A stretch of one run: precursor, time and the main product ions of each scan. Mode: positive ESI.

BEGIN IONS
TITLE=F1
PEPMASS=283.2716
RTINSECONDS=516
88.0831 50
102.0969 100
107.0912 36
116.1132 53
149.1369 44
END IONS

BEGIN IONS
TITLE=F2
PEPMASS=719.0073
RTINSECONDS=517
99.0854 28
103.0453 24
108.0906 22
115.0795 25
117.0968 76
157.1095 21
157.1287 40
175.1389 100
233.1792 44
375.2041 20
433.2466 28
505.3297 27
549.3234 21
665.4108 24
END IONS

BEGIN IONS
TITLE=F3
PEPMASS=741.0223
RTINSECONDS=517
99.0862 33
108.0919 30
115.0809 42
117.0967 100
137.1128 31
157.1269 53
175.1391 75
233.1805 43
389.2516 47
447.2953 64
505.3392 41
525.3561 29
563.3807 29
737.5027 39
END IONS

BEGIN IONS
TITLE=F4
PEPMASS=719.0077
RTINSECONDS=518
87.0497 33
99.0876 28
115.0807 25
117.0962 100
118.1001 19
133.0910 20
157.1275 29
161.0838 22
175.1383 64
233.1774 41
291.2214 21
389.2492 31
491.2870 23
549.3281 20
END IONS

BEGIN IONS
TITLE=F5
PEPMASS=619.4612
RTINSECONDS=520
87.0502 39
108.0923 36
115.0816 32
117.0965 87
118.0985 25
133.0920 27
157.1288 34
175.1354 26
319.2254 32
389.2510 45
447.2918 24
477.9831 30
540.0051 100
558.0167 24
END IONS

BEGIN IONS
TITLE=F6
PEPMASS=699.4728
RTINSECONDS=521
87.0516 31
115.0815 33
117.0965 100
157.1267 30
175.1373 63
233.1777 30
389.2196 30
389.2548 36
447.2642 39
447.2947 32
505.3389 34
563.3415 34
679.4329 36
697.4236 36
END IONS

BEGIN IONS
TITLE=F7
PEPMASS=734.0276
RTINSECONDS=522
81.0385 20
87.0489 23
99.0883 23
115.0814 30
117.0964 100
157.1272 37
166.1336 20
175.1384 89
233.1785 38
389.2545 25
447.2968 30
505.3354 24
579.3739 22
621.4202 22
END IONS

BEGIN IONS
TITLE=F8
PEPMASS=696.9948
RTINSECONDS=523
87.0492 22
99.0859 30
108.0923 26
115.0819 21
117.0616 28
117.0967 100
157.1283 36
175.1391 68
233.1800 28
331.1821 21
389.2532 30
447.2567 21
505.3218 25
679.4265 19
END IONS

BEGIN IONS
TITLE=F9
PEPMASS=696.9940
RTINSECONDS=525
87.0506 23
115.0807 23
117.0967 82
157.1294 51
175.1370 38
331.2118 34
389.2538 43
447.2937 48
621.3826 29
639.7626 25
679.4646 26
689.7581 31
693.4751 100
693.9714 63
END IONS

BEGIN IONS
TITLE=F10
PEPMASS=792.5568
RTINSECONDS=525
87.0508 29
99.0869 48
103.0446 38
108.0917 34
115.0799 41
117.0967 100
157.1261 54
175.1386 79
215.1514 32
233.1785 62
389.2531 37
447.2943 33
695.4221 28
753.4646 34
END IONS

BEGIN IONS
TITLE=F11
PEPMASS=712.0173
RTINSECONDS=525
99.0860 37
115.0810 62
117.0972 96
133.0927 43
157.1269 63
172.1142 41
175.1392 100
186.1299 37
233.1790 67
447.2878 42
654.1042 38
708.4559 43
708.7932 45
710.4470 43
END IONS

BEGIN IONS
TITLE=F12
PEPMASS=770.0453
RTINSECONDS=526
87.0504 27
99.0871 24
103.0453 19
108.0907 20
115.0810 33
117.0961 100
157.1283 29
175.1379 68
233.1802 53
419.2280 24
447.2953 19
651.3956 21
709.4321 22
767.4790 31
END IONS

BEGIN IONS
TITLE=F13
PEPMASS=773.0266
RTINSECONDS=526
103.0451 35
117.0965 96
157.1086 38
157.1286 36
175.1373 100
233.1799 48
389.2562 59
447.2946 44
505.3370 50
535.3133 36
563.3741 39
651.4000 49
709.4466 41
767.4760 34
END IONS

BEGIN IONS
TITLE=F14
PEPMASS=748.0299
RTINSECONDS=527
99.0860 35
115.0796 37
117.0972 77
157.1274 33
175.1379 61
186.1312 19
233.1780 46
389.2541 20
447.2947 34
505.3366 20
744.8528 80
745.1812 100
745.5110 69
745.8488 25
END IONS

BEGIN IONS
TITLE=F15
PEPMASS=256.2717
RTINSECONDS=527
69.0765 31
70.0726 44
81.0742 18
83.0925 31
84.0876 100
97.1074 33
98.1039 31
238.2541 67
239.2581 20
END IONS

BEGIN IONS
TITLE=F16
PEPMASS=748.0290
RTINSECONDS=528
115.0822 29
117.0969 66
133.0909 23
157.1078 31
157.1268 47
175.1383 65
233.1806 36
433.2479 23
447.2937 37
549.3279 24
744.8462 82
745.1804 100
745.5188 62
745.8546 38
END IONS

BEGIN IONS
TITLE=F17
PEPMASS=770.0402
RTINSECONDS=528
99.0870 35
103.0449 37
115.0820 36
117.0965 100
157.1096 25
157.1259 27
175.1375 67
233.1809 34
389.2520 33
419.2290 20
447.2949 24
563.3779 17
766.5242 36
767.4792 25
END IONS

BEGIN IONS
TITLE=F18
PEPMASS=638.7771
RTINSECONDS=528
87.0488 24
99.0869 25
115.0803 23
117.0969 100
133.0922 25
144.0847 23
157.1306 19
175.1376 56
210.0467 18
389.2513 28
447.2921 32
505.3341 33
563.3759 23
635.3973 18
END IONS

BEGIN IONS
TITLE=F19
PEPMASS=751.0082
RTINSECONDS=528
99.0864 5
115.0801 5
117.0974 7
175.1383 9
233.1765 6
389.2525 8
447.2969 8
491.2794 5
505.3335 6
607.3690 5
747.4832 8
747.8176 10
748.1555 5
750.9971 100
END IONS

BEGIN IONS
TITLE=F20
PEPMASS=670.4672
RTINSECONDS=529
99.0870 6
117.0969 10
157.1096 5
175.1381 9
233.1810 4
313.2020 4
371.2414 4
389.2567 9
447.2955 10
505.3359 10
506.3383 4
563.3760 8
621.4176 7
670.4581 100
END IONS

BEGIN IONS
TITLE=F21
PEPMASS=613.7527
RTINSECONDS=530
99.0859 20
117.0970 39
157.1275 19
175.1372 41
389.2552 39
407.1908 30
447.2940 28
465.2377 19
505.3311 20
563.3807 30
610.7315 91
611.0680 100
611.4033 65
611.7398 29
END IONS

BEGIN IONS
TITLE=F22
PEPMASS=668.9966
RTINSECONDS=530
99.0843 31
115.0814 36
117.0966 100
157.1087 32
175.1381 53
186.1286 27
233.1801 39
313.2028 41
331.2118 36
389.2551 87
447.2970 98
505.3343 74
563.3775 50
621.4214 60
END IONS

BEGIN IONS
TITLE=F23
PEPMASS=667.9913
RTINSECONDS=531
99.0875 22
117.0961 100
157.1092 25
175.1385 76
233.1818 43
313.2032 23
331.2112 26
389.2538 55
447.2942 70
505.3365 51
563.3787 52
664.4256 43
664.7618 37
665.0981 25
END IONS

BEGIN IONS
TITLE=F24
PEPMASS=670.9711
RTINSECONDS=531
99.0862 39
115.0810 36
117.0965 93
157.1266 37
175.1365 84
186.1288 45
233.1808 44
331.2120 33
389.2542 100
447.2950 89
505.3360 63
563.3802 83
621.4216 55
669.4421 46
END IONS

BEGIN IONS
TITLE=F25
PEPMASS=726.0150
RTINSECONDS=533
108.0910 41
115.0807 63
117.0608 31
117.0971 100
137.1118 30
157.1280 38
175.1392 85
186.1293 32
233.1791 56
389.2556 31
447.2951 38
505.3373 27
563.3433 27
621.3890 28
END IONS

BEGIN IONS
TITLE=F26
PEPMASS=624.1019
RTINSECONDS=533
117.0972 10
133.0919 3
175.1376 4
389.2533 8
437.2375 3
447.2960 7
477.9893 4
505.3345 4
540.0116 7
553.3232 3
563.3766 4
621.4155 5
622.0306 100
END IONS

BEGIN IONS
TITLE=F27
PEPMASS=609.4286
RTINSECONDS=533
117.0965 73
133.0905 38
157.1271 33
175.1370 100
233.1788 31
313.2024 30
331.2102 31
389.2545 83
393.2151 45
447.2982 65
448.3041 35
505.3406 29
563.3784 30
567.3342 35
END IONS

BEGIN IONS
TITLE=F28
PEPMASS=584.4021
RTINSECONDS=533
117.0971 27
157.1081 11
175.1393 21
299.1418 100
300.1472 20
331.2139 10
389.2521 24
447.2927 18
505.3360 13
581.3808 35
581.7148 32
582.0568 15
582.3796 28
582.8677 17
END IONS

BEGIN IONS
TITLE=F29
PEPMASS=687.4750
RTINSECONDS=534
89.0673 55
99.0866 32
103.0462 25
115.0810 30
117.0970 100
133.0914 65
157.1283 32
175.1377 78
177.1166 36
233.1794 44
389.2457 29
447.2904 38
563.3731 27
629.7615 29
END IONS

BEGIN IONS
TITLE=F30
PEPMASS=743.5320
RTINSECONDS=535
99.0862 34
115.0809 34
117.0969 100
157.1116 38
157.1254 52
175.1381 88
186.1299 42
233.1789 54
389.2540 56
447.2963 69
505.3354 71
563.3820 39
621.4206 49
737.5021 47
END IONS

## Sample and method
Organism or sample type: Mus musculus
Acquired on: impact
Study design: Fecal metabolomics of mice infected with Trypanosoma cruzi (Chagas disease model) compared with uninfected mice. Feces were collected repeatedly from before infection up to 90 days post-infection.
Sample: treatment: Trypanosoma cruzi infection (CL+Luc); health: Chagas disease (infected); method: LC-MS C18 positive ESI, maXis Impact; material: feces; extract: 50% methanol; time: day 21 post-infection; infection phase: post; latitude and longitude as deposited: 32.84 N, 117.26 W
